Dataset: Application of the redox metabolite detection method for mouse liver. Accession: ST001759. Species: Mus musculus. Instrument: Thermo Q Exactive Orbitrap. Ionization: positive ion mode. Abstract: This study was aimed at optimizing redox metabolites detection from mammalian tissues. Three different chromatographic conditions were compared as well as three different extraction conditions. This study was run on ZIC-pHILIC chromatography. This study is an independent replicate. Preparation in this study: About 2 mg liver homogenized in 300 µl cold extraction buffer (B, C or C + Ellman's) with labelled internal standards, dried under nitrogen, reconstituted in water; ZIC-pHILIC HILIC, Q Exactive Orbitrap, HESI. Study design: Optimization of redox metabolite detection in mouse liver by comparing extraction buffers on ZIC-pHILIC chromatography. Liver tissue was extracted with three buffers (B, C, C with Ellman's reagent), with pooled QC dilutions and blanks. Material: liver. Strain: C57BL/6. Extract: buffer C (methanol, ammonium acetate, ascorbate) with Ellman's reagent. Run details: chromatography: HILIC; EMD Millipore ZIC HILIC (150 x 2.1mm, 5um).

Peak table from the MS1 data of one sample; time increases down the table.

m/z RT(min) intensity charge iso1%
98.984 12.55 5.2e4 - -
253.180 12.55 3.7e4 - -
241.154 12.55 3.3e4 - -
409.183 12.55 3.2e4 - -
226.097 12.55 2.8e4 - -
438.378 12.55 2.7e4 - -
288.948 12.55 2.6e4 - -
114.055 12.55 2.5e4 - -
164.067 12.58 8.9e4 - -
112.087 12.58 5.4e4 - -
139.112 12.58 4.5e4 - -
229.235 12.58 3.3e4 - -
182.165 12.58 3.3e4 - -
332.005 12.58 2.8e4 - -
350.326 12.58 2.7e4 - -
164.921 12.58 2.7e4 - -
109.101 12.58 2.6e4 - -
294.122 12.58 2.4e4 - -
139.018 12.62 1.6e5 - -
218.984 12.62 6.2e4 - -
403.305 12.62 3.6e4 - -
180.045 12.62 3.6e4 - -
322.295 12.62 2.8e4 - -
140.118 12.62 2.6e4 - -
117.139 12.62 2.4e4 - -
164.930 12.66 1.3e5 - -
164.128 12.66 3.1e4 - -
238.898 12.66 2.9e4 - -
570.457 12.66 2.6e4 - -
118.069 12.66 2.4e4 - -
416.373 12.69 3.6e4 - -
123.117 12.69 3.1e4 - -
236.113 12.69 3.0e4 - -
203.007 12.69 2.9e4 - -
140.082 12.69 2.4e4 - -
113.060 12.73 4.2e4 - -
169.122 12.73 3.4e4 - -
148.025 12.73 3.1e4 - -
180.159 12.73 2.5e4 - -
116.002 12.73 2.4e4 - -
